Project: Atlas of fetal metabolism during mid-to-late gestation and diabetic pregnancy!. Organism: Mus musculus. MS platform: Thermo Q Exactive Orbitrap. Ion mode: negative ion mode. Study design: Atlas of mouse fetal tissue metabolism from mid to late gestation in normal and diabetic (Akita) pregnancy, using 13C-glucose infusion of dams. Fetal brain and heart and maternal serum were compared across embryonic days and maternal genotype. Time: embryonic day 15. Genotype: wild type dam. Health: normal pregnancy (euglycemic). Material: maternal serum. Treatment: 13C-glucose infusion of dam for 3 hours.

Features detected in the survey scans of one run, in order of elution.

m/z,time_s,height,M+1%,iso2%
268.0541,483,9.6e4,-,-
244.0582,483,6.0e4,-,-
180.4974,483,5.8e4,-,-
635.0989,486,3.1e5,91,-
335.0333,486,3.1e5,-,-
155.9989,486,3.0e5,-,-
488.1460,486,2.5e5,43,-
160.0598,486,2.0e5,-,-
242.9956,486,1.4e5,-,-
941.1692,486,1.1e5,87,77
313.9900,486,1.1e5,-,-
470.0800,486,8.1e4,-,-
627.6104,486,6.0e4,-,-
166.0273,486,5.4e4,-,-
341.9974,489,1.5e5,-,-
115.0383,489,9.0e4,-,-
369.0596,489,8.0e4,-,-
112.9593,489,7.3e4,-,-
116.9579,489,5.3e4,-,-
802.2056,489,3.9e4,-,-
166.0207,492,4.1e5,12,-
607.1290,492,2.4e5,25,-
667.0550,492,2.4e5,-,-
313.1176,492,2.2e5,-,-
682.0321,492,1.8e5,66,49
183.0278,492,1.3e5,-,-
156.0443,492,1.2e5,-,-
175.4935,492,7.9e4,-,-
149.0339,492,7.2e4,-,-
655.0725,492,6.0e4,110,-
184.9319,492,4.4e4,-,-
236.0761,492,3.6e4,-,-
666.0536,495,2.7e5,-,-
265.0071,495,2.1e5,-,-
668.0538,495,1.8e5,-,-
669.0526,495,1.5e5,59,62
306.9986,495,1.4e5,-,-
685.0295,495,6.8e4,-,-
131.0227,495,4.7e4,-,-
182.9786,495,4.7e4,-,-
663.5603,495,4.7e4,97,-
254.0329,495,4.5e4,-,-
358.9919,495,4.5e4,-,-
157.0489,495,3.9e4,-,-
185.0259,495,3.8e4,-,-
632.1697,495,3.5e4,-,-
485.0642,495,3.4e4,-,-
176.4953,498,1.3e5,-,-
174.0109,498,1.1e5,-,-
463.0954,498,1.1e5,-,-
209.0113,498,7.9e4,-,-
255.0461,498,7.5e4,-,-
264.0167,498,6.6e4,-,-
308.9970,498,5.6e4,-,-
516.1115,498,4.6e4,-,-
178.4928,498,4.5e4,-,-
707.9969,498,3.0e4,-,-
142.0492,498,2.8e4,-,-
173.0075,502,4.2e5,-,-
173.4952,502,3.2e5,-,-
112.0387,502,2.6e5,-,-
229.0105,502,1.5e5,-,-
190.9888,502,6.6e4,-,-
260.0219,502,6.2e4,-,-
191.0881,502,5.7e4,-,-
217.0146,502,4.4e4,-,-
706.9983,502,3.6e4,-,-
129.0014,502,3.4e4,-,-
678.0371,502,3.3e4,-,-
677.0385,502,2.9e4,-,-
243.5065,502,2.9e4,-,-
129.0565,502,2.8e4,-,-
186.1122,502,2.6e4,-,-
99.0435,502,2.6e4,-,-
172.9963,505,3.7e5,-,-
111.0071,505,3.4e5,11,-
190.0164,505,2.1e5,-,-
165.0388,505,2.0e5,-,-
173.9938,505,1.5e5,-,-
99.0071,505,1.3e5,-,-
483.1080,505,9.1e4,-,-
363.0317,505,6.0e4,-,-
373.9781,505,5.8e4,-,-
190.9500,505,5.4e4,-,-
341.1074,505,5.4e4,-,-
662.0591,505,5.2e4,-,-
381.0421,505,5.1e4,-,-
191.0087,505,5.0e4,-,-
113.0420,505,4.9e4,-,-
130.9970,505,4.4e4,-,-
547.1351,505,4.3e4,-,-
312.0066,505,4.3e4,-,-
355.0501,505,3.8e4,-,-
371.9724,505,3.6e4,-,-
152.0450,505,3.6e4,-,-
218.0293,505,3.4e4,-,-
216.0694,505,2.9e4,-,-
382.0437,505,2.3e4,-,-
166.0130,508,2.5e5,-,-
85.0279,508,1.9e5,-,-
313.0032,508,1.8e5,-,-
426.0202,508,1.4e5,-,-
115.0488,508,6.7e4,-,-
197.0385,508,6.7e4,-,-
83.0122,508,6.2e4,-,-
337.0400,508,6.0e4,-,-
293.9964,508,4.1e4,-,-
168.0484,508,4.0e4,-,-
409.0409,508,3.1e4,-,-
422.0758,508,3.0e4,-,-
87.0071,511,4.2e5,7,-
294.9921,511,2.0e5,-,-
194.0283,511,1.4e5,21,-
210.0271,511,1.2e5,-,-
175.0233,511,1.0e5,-,-
505.0773,511,9.9e4,-,-
122.0230,511,8.0e4,-,-
521.0548,511,6.9e4,-,-
241.0110,511,6.2e4,-,-
190.9472,511,5.6e4,-,-
212.0391,511,5.3e4,-,-
404.0650,511,5.2e4,-,-
258.0371,511,5.1e4,-,-
468.9565,511,3.9e4,-,-
501.1185,511,3.7e4,-,-
178.0334,511,3.6e4,-,-
553.0738,511,3.4e4,-,-
650.0939,511,3.1e4,-,-
128.9789,511,2.9e4,-,-
427.0519,511,2.8e4,-,-
386.0547,511,2.7e4,-,-
129.0126,511,2.5e4,-,-
168.9892,511,2.5e4,-,-
135.0282,514,2.1e5,-,-
390.9796,514,1.9e5,-,-
372.9689,514,1.4e5,-,-
150.0382,514,1.2e5,20,-
253.0488,514,1.1e5,-,-
103.9973,514,8.6e4,-,-
147.0084,514,7.0e4,-,-
364.9834,514,6.8e4,-,-
389.9834,514,6.5e4,-,-
251.0025,514,6.5e4,-,-
545.1733,514,6.4e4,-,-
563.1839,514,5.9e4,-,-
147.0754,514,5.8e4,-,-
191.0097,514,4.9e4,-,-
229.0921,514,4.7e4,-,-
328.9796,514,4.7e4,-,-
120.0108,514,4.5e4,-,-
335.1370,514,3.9e4,-,-
147.0343,514,3.9e4,-,-
171.0396,514,3.5e4,-,-
94.9914,514,3.1e4,-,-
147.0335,514,3.0e4,-,-
174.0503,514,3.0e4,-,-
208.0451,514,2.6e4,-,-
274.0015,514,2.5e4,-,-
255.0586,514,2.5e4,-,-
95.0036,514,2.4e4,-,-
651.0895,514,2.2e4,-,-
161.0075,514,2.1e4,-,-
184.0598,514,2.0e4,-,-
185.0746,517,2.5e5,-,-
352.1443,517,9.7e4,-,-
382.9940,517,6.5e4,-,-
146.9807,517,5.8e4,-,-
667.2061,517,5.6e4,-,-
336.0349,517,5.0e4,-,-
167.0561,517,4.6e4,-,-
198.9528,517,4.4e4,-,-
259.0117,517,4.1e4,-,-
152.9789,517,4.0e4,-,-
742.0224,517,2.9e4,-,-
527.0589,517,2.8e4,-,-
184.0712,517,2.7e4,-,-
757.9992,517,2.5e4,-,-
368.9832,517,2.5e4,-,-
94.9545,517,2.4e4,-,-
118.0395,517,2.3e4,-,-
291.1198,517,2.1e4,-,-
238.1072,517,2.0e4,-,-
160.0235,520,2.2e5,-,-
239.0328,520,7.1e4,-,-
172.9564,520,6.8e4,-,-
105.0361,520,5.7e4,-,-
649.0915,520,5.3e4,-,-
375.1293,520,4.7e4,-,-
144.9738,520,4.2e4,-,-
122.9659,520,4.1e4,-,-
375.0251,520,4.0e4,-,-
467.9561,520,3.5e4,-,-
431.0204,520,3.4e4,-,-
213.0003,520,3.2e4,-,-
399.0221,520,2.8e4,-,-
261.0272,520,2.6e4,-,-
260.9980,520,2.5e4,-,-
111.0183,520,2.3e4,-,-
140.0701,520,2.0e4,-,-
129.0369,520,1.9e4,-,-
309.1564,520,1.8e4,-,-
140.0101,524,3.9e5,-,-
261.0717,524,2.2e5,11,-
398.1285,524,1.7e5,13,-
182.9539,524,9.0e4,-,-
144.9925,524,5.5e4,-,-
385.0610,524,4.9e4,-,-
293.1748,524,2.3e4,-,-
117.0541,524,2.3e4,-,-
102.0261,527,3.9e5,-,-
148.0226,527,3.0e5,-,-
103.0295,527,1.8e5,-,-
451.1241,527,1.4e5,-,-
274.1397,527,1.2e5,-,-
291.1365,527,6.4e4,-,-
403.0725,527,5.5e4,-,-
196.0438,527,5.5e4,-,-
199.0541,527,3.9e4,-,-
242.9899,530,2.6e5,-,-
427.0050,530,1.6e5,-,-
240.0179,530,7.4e4,-,-
525.9394,530,6.5e4,-,-
237.9874,530,5.8e4,-,-
622.9581,530,3.6e4,-,-
91.0384,530,3.2e4,-,-
164.9534,530,2.4e4,-,-
334.8780,533,4.2e5,-,-
96.9422,533,3.4e5,-,-
432.8543,533,1.3e5,-,-
221.0587,533,1.1e5,-,-
291.0110,533,1.1e5,-,-
352.8885,533,9.6e4,-,-
487.0350,533,7.7e4,-,-
210.0064,533,6.0e4,-,-
333.0578,533,5.5e4,-,-
194.9953,533,5.3e4,-,-
326.9870,533,3.6e4,-,-
96.0075,533,3.3e4,-,-
585.0113,533,3.1e4,-,-
167.0004,533,2.8e4,-,-
319.0354,533,2.7e4,-,-
96.9569,537,2.8e5,-,-
96.9810,537,1.6e5,-,-
96.9743,537,1.4e5,-,-
96.9613,537,1.2e5,-,-
96.9636,537,1.0e5,-,-
277.0319,537,8.6e4,-,-
178.9385,537,8.0e4,-,-
292.9393,537,7.8e4,-,-
180.9505,537,4.6e4,-,-
176.9263,537,4.5e4,-,-
80.9636,537,4.4e4,-,-
176.9423,537,3.7e4,-,-
73.2306,537,3.3e4,-,-
176.9072,537,2.9e4,-,-
139.0053,537,1.9e4,-,-
258.9906,540,3.7e5,10,5
356.9671,540,3.0e5,9,-
586.8512,540,2.6e5,-,-
220.8823,540,2.3e5,-,-
122.9052,540,2.2e5,-,-
158.9237,540,2.1e5,-,-
318.8591,540,2.0e5,-,-
194.9357,540,1.6e5,-,-
194.9174,540,1.6e5,-,-
238.8930,540,1.6e5,-,-
194.8740,540,1.6e5,-,-
118.9499,540,1.4e5,-,-
117.0083,540,1.3e5,-,-
194.9376,540,1.2e5,-,-
392.9026,540,1.1e5,-,-
496.8606,540,1.1e5,-,-
300.8488,540,1.1e5,-,-
510.8419,540,1.1e5,23,-
684.8280,540,9.6e4,-,-
398.8251,540,9.5e4,-,-
416.8355,540,8.9e4,-,-
336.8694,540,8.1e4,-,-
398.8842,540,7.6e4,-,-
804.7839,540,7.3e4,-,-
601.9852,540,6.2e4,-,-
806.7489,540,5.0e4,-,-
782.8038,540,4.3e4,-,-
526.8306,540,3.9e4,-,-
902.7582,540,3.9e4,-,-
495.8639,540,3.7e4,-,-
78.9501,540,3.6e4,-,-
78.9761,540,3.5e4,-,-
434.8463,540,3.3e4,-,-
401.0674,540,2.9e4,-,-
397.8878,540,2.4e4,-,-
750.7283,540,2.2e4,-,-
85.0027,540,1.7e4,-,-
96.9928,543,4.2e5,-,-
133.0064,543,4.0e5,18,-
608.8353,543,1.9e5,-,-
133.0190,543,1.8e5,18,-
195.0158,543,1.7e5,-,-
132.9918,543,1.6e5,-,-
96.9721,543,1.1e5,-,-
133.0047,543,1.1e5,-,-
706.8111,543,1.0e5,-,-
133.0005,543,9.3e4,-,-
504.0090,543,6.6e4,-,-
328.9733,543,6.4e4,-,-
163.0232,543,6.4e4,-,-
652.7533,543,5.0e4,-,-
496.8013,543,4.9e4,-,-
730.7547,543,4.8e4,-,-
196.8932,543,3.9e4,-,-
172.0235,543,3.9e4,-,-
624.8010,543,3.7e4,-,-
133.9948,543,3.6e4,-,-
202.8717,543,3.6e4,-,-
154.0856,543,3.4e4,-,-
490.8788,543,2.9e4,-,-
826.7609,543,2.6e4,-,-
538.8162,543,2.6e4,-,-
356.9982,543,2.6e4,-,-
177.0022,543,2.5e4,-,-
818.9110,543,2.4e4,-,-
414.8845,543,2.4e4,-,-
279.2317,543,2.3e4,-,-
133.0084,547,4.0e5,17,17
510.8584,547,3.4e5,-,-
288.0114,547,2.8e5,-,-
358.9827,547,2.8e5,13,-
71.0123,547,2.7e5,12,-
238.9757,547,2.5e5,24,-
275.0207,547,2.0e5,-,-
385.9879,547,1.6e5,-,-
194.8714,547,1.3e5,-,-
134.0329,547,1.3e5,-,-
133.9743,547,1.2e5,-,-
134.0564,547,1.2e5,-,-
632.7793,547,9.1e4,-,-
276.0237,547,8.3e4,-,-
237.9792,547,6.9e4,-,-
233.9999,547,6.7e4,-,-
115.0156,547,5.1e4,-,-
136.0397,547,4.8e4,-,-
152.0337,547,4.5e4,-,-
336.9524,547,4.1e4,-,-
146.0443,547,2.8e4,-,-
241.2159,547,2.6e4,-,-
628.9274,547,2.1e4,-,-
96.9938,550,2.5e5,-,-
118.0121,550,2.5e5,15,-
412.8677,550,1.1e5,-,-
534.8018,550,1.0e5,-,-
182.9954,550,9.7e4,-,-
200.9848,550,5.6e4,-,-
134.9778,550,5.5e4,-,-
274.0243,550,4.8e4,-,-
828.7302,550,3.9e4,-,-
182.9795,550,3.7e4,-,-
274.9379,550,3.1e4,-,-
133.0274,553,3.0e5,-,-
510.9922,553,2.8e5,12,-
182.9373,553,1.4e5,-,-
133.9994,553,1.4e5,-,-
505.9860,553,1.2e5,-,-
133.0225,553,1.2e5,-,-
134.0578,553,1.1e5,-,-
96.9757,553,1.0e5,-,-
704.9572,553,1.0e5,32,-
236.9013,553,8.1e4,-,-
428.8541,553,6.7e4,-,-
532.8398,553,5.7e4,-,-
114.9889,553,5.4e4,-,-
137.0234,553,5.0e4,-,-
72.9915,553,5.0e4,-,-
136.0051,553,5.0e4,-,-
129.9986,553,4.8e4,-,-
184.9337,553,4.3e4,-,-
295.0037,553,4.2e4,-,-
728.7905,553,4.1e4,-,-
330.8779,553,4.0e4,-,-
105.0177,553,3.9e4,-,-
630.8154,553,3.6e4,-,-
802.9336,553,3.0e4,-,-
436.8255,553,2.9e4,-,-
182.9445,553,2.7e4,-,-
156.1013,553,2.6e4,-,-
154.9946,553,1.8e4,-,-
606.9805,556,1.8e5,26,15
133.9758,556,9.9e4,-,-
346.9915,556,6.1e4,-,-
252.9718,556,5.0e4,-,-
272.9462,556,3.9e4,-,-
308.9907,556,3.8e4,-,-
136.0653,556,3.5e4,-,-
224.0815,556,3.3e4,-,-
552.7998,556,3.0e4,-,-
350.9485,556,2.8e4,-,-
630.9513,556,2.6e4,-,-
474.8101,556,2.4e4,-,-
183.0293,559,1.4e5,-,-
133.0334,559,1.2e5,-,-
96.9775,559,1.2e5,-,-
